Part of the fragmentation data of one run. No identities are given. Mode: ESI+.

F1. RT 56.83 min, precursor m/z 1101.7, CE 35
dominant (above 60% of base peak):
665.3
major (25-60%):
647.3
minor (5-25%):
485.3; 486.3; 607.2; 891.4; 892.4; 1043.4; 1083.5
trace (below 5%):
339.1; 504.3; 514.2; 632.4; 988.4

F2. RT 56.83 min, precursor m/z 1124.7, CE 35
dominant (above 60% of base peak):
1065.6; 1066.5
major (25-60%):
1105.6; 1106.6
minor (5-25%):
994.5; 995.5; 1037.6; 1038.6
trace (below 5%):
863.4; 1067.6; 1095.6; 1096.6

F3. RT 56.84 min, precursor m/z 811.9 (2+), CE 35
dominant (above 60% of base peak):
680.9; 737.2
major (25-60%):
666.6; 680.2
minor (5-25%):
722.7; 723.4; 736.3; 738.0; 788.8; 793.9; 1066.3; 1165.5; 1166.5; 1223.5

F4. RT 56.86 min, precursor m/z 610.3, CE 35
dominant (above 60% of base peak):
397.2; 448.2
minor (5-25%):
195.1; 236.1; 365.2; 368.2; 398.3; 436.1; 449.2; 577.2; 578.2
trace (below 5%):
174.2; 366.2; 592.2

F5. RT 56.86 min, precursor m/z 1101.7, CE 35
dominant (above 60% of base peak):
665.2
major (25-60%):
647.2
minor (5-25%):
339.1; 485.3; 486.2; 607.2; 1043.3; 1083.6
trace (below 5%):
504.2; 514.2; 874.3; 891.4; 892.3; 970.3

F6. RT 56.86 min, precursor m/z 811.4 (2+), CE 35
dominant (above 60% of base peak):
680.1; 736.6
minor (5-25%):
666.1; 681.0; 722.6; 737.5; 788.2; 1065.5; 1066.5; 1164.4; 1165.5; 1166.5; 1221.5; 1222.5

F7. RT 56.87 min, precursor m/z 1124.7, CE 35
dominant (above 60% of base peak):
1066.5
major (25-60%):
1065.5; 1106.6
minor (5-25%):
995.5; 1067.6; 1105.6
trace (below 5%):
994.5; 1038.6; 1096.5

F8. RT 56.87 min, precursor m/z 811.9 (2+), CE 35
dominant (above 60% of base peak):
680.2; 736.8
major (25-60%):
681.1; 737.5; 788.6; 1165.5
minor (5-25%):
666.2; 667.1; 722.8; 723.5; 793.7; 1164.5; 1166.5; 1222.6

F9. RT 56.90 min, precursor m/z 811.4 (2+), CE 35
dominant (above 60% of base peak):
680.1; 736.9
major (25-60%):
736.3
minor (5-25%):
665.7; 666.5; 681.0; 722.6; 788.2; 793.5; 1065.4; 1164.4; 1165.5; 1221.4; 1222.5

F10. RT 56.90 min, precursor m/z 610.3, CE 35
dominant (above 60% of base peak):
397.3; 448.2
minor (5-25%):
195.1; 236.2; 365.2; 368.2; 398.3; 436.1; 449.2; 577.2; 578.2
trace (below 5%):
224.1; 366.3; 434.2

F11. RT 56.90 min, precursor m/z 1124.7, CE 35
dominant (above 60% of base peak):
1065.7; 1066.6
major (25-60%):
1106.6
minor (5-25%):
994.5; 995.6; 1038.6; 1067.5; 1105.5
trace (below 5%):
863.4; 864.5; 1037.6; 1096.6

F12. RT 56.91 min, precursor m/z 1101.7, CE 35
dominant (above 60% of base peak):
665.2
major (25-60%):
647.2
minor (5-25%):
339.2; 485.3; 486.3; 504.3; 607.3; 891.4; 892.3; 1043.4; 1083.6
trace (below 5%):
745.3; 859.4; 970.5

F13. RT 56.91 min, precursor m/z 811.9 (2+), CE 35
dominant (above 60% of base peak):
680.2; 736.8; 737.4
major (25-60%):
680.9
minor (5-25%):
666.3; 722.8; 723.5; 788.2; 789.0; 1066.4; 1164.5; 1165.5; 1166.5; 1222.6

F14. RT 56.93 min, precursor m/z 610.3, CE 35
dominant (above 60% of base peak):
397.2; 448.2
minor (5-25%):
195.1; 236.2; 365.2; 366.3; 368.2; 398.2; 436.2; 449.2; 577.2; 578.3

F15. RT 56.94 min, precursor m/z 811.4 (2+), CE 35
dominant (above 60% of base peak):
680.0; 736.6
major (25-60%):
666.0
minor (5-25%):
680.9; 722.6; 737.4; 788.1; 793.1; 1065.4; 1066.4; 1164.5; 1165.5; 1221.5; 1222.5

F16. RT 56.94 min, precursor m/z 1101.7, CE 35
dominant (above 60% of base peak):
665.3
major (25-60%):
647.3
minor (5-25%):
485.3; 486.3; 607.3; 891.3; 1043.5; 1083.5
trace (below 5%):
339.1; 372.1; 504.2; 632.3; 892.4; 970.4

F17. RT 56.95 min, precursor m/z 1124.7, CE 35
dominant (above 60% of base peak):
1065.5; 1066.6
major (25-60%):
1106.5
minor (5-25%):
994.5; 995.5; 1038.6; 1105.5
trace (below 5%):
863.5; 864.5; 1037.6; 1067.7; 1096.6

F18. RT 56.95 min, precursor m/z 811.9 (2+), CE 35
dominant (above 60% of base peak):
680.3; 736.8
major (25-60%):
681.0; 737.5
minor (5-25%):
666.2; 667.0; 722.8; 788.3; 793.6; 1066.4; 1164.5; 1165.5; 1166.5; 1222.5

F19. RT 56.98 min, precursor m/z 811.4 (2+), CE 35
dominant (above 60% of base peak):
680.0; 736.6
major (25-60%):
666.1
minor (5-25%):
680.9; 722.3; 723.0; 727.6; 737.4; 788.1; 1066.4; 1164.4; 1165.5; 1221.5; 1222.5

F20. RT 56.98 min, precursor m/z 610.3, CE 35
dominant (above 60% of base peak):
397.2; 448.2
major (25-60%):
449.1
minor (5-25%):
195.1; 236.1; 365.2; 366.3; 368.2; 398.3; 436.1; 577.2; 578.3
trace (below 5%):
437.1

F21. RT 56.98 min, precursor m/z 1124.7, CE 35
dominant (above 60% of base peak):
1065.6; 1066.6
major (25-60%):
1106.6
minor (5-25%):
994.6; 995.6; 1037.6; 1038.6; 1067.5; 1105.6
trace (below 5%):
863.5; 864.5; 1095.6; 1096.7

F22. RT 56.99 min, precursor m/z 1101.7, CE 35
dominant (above 60% of base peak):
665.3
minor (5-25%):
339.0; 485.3; 486.2; 607.2; 632.3; 647.4; 664.7; 1043.4; 1083.6
trace (below 5%):
504.3; 891.3; 892.1; 988.4

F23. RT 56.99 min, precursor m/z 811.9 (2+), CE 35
dominant (above 60% of base peak):
680.9; 736.6; 737.4
major (25-60%):
666.9; 680.1; 723.1
minor (5-25%):
666.1; 788.7; 794.0; 1066.4; 1165.4; 1166.5; 1222.5; 1223.4

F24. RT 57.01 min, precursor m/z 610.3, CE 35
dominant (above 60% of base peak):
397.2; 448.2
major (25-60%):
449.2
minor (5-25%):
195.2; 236.2; 365.3; 368.1; 398.2; 436.2; 577.2; 578.3
trace (below 5%):
174.2; 366.2; 434.3

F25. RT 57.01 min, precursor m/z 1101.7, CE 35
dominant (above 60% of base peak):
665.2
major (25-60%):
647.3; 1083.5
minor (5-25%):
339.2; 485.3; 486.3; 504.1; 607.3; 891.2; 970.5; 1043.4
trace (below 5%):
391.3; 514.2; 892.4

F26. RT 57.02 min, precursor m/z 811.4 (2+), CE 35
dominant (above 60% of base peak):
680.1; 736.6
minor (5-25%):
665.7; 666.5; 681.0; 722.7; 737.4; 788.1; 793.1; 1065.4; 1164.5; 1165.5; 1221.5; 1222.5

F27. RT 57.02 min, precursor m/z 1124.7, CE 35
dominant (above 60% of base peak):
1065.5; 1066.5
major (25-60%):
1106.6
minor (5-25%):
994.5; 995.5; 1038.6; 1067.5; 1105.6
trace (below 5%):
863.4; 864.5; 1037.5; 1096.6

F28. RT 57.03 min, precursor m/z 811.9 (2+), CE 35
dominant (above 60% of base peak):
680.2; 736.8
major (25-60%):
680.9; 737.5; 1165.5
minor (5-25%):
666.1; 667.0; 722.7; 723.5; 788.3; 789.0; 1164.6; 1166.4; 1222.5

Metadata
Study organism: Spinacia oleracea
Mass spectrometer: LTQ-FT (Thermo Fisher Scientific)
This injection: organism: Spinacia oleracea; tissue: leaf; treatment: normal film; cultivar: Wasesaradaakari
